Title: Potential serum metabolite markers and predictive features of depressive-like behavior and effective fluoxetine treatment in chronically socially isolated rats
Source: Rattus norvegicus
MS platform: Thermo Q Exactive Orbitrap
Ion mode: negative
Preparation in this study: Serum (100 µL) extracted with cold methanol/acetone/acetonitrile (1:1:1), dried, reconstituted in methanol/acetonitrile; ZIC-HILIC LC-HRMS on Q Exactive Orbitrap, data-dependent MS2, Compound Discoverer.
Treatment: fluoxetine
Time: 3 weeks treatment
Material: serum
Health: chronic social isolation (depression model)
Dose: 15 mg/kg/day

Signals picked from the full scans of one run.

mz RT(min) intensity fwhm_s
197.8086 3.80 6.3e4 13
195.8114 3.80 5.4e4 10
199.8055 3.80 3.5e4 10
297.1189 3.80 3.3e4 13
135.0303 3.80 2.6e4 52
104.0364 3.80 2.4e4 13
183.0498 3.80 1.8e4 13
717.2817 3.80 1.2e4 13
118.0060 3.80 1.2e4 13
209.0420 3.85 4.9e5 16
203.9976 3.85 4.0e5 23
230.0130 3.85 2.8e5 23
244.0633 3.85 2.1e5 16
212.0417 3.85 1.5e5 16
74.0249 3.85 8.0e4 13
257.0780 3.85 7.7e4 13
233.0126 3.85 5.5e4 23
98.0257 3.85 5.0e4 13
307.1396 3.85 3.8e4 13
190.0187 3.85 3.6e4 13
259.9868 3.85 3.3e4 16
306.1015 3.85 3.3e4 32
146.0293 3.85 3.1e4 10
251.0522 3.85 2.8e4 13
308.1173 3.85 2.5e4 20
249.0075 3.85 2.4e4 13
252.0362 3.85 2.0e4 13
124.0415 3.85 1.9e4 13
314.9904 3.85 1.8e4 13
196.0543 3.85 1.8e4 32
237.0368 3.85 1.7e4 13
84.0459 3.85 1.5e4 13
191.0568 3.85 1.4e4 42
107.0514 3.85 1.1e4 16
274.0739 3.91 6.8e4 16
248.9218 3.91 6.5e4 16
276.0770 3.91 5.8e4 19
196.0456 3.91 5.2e4 26
279.0265 3.91 5.1e4 23
214.8805 3.91 4.2e4 33
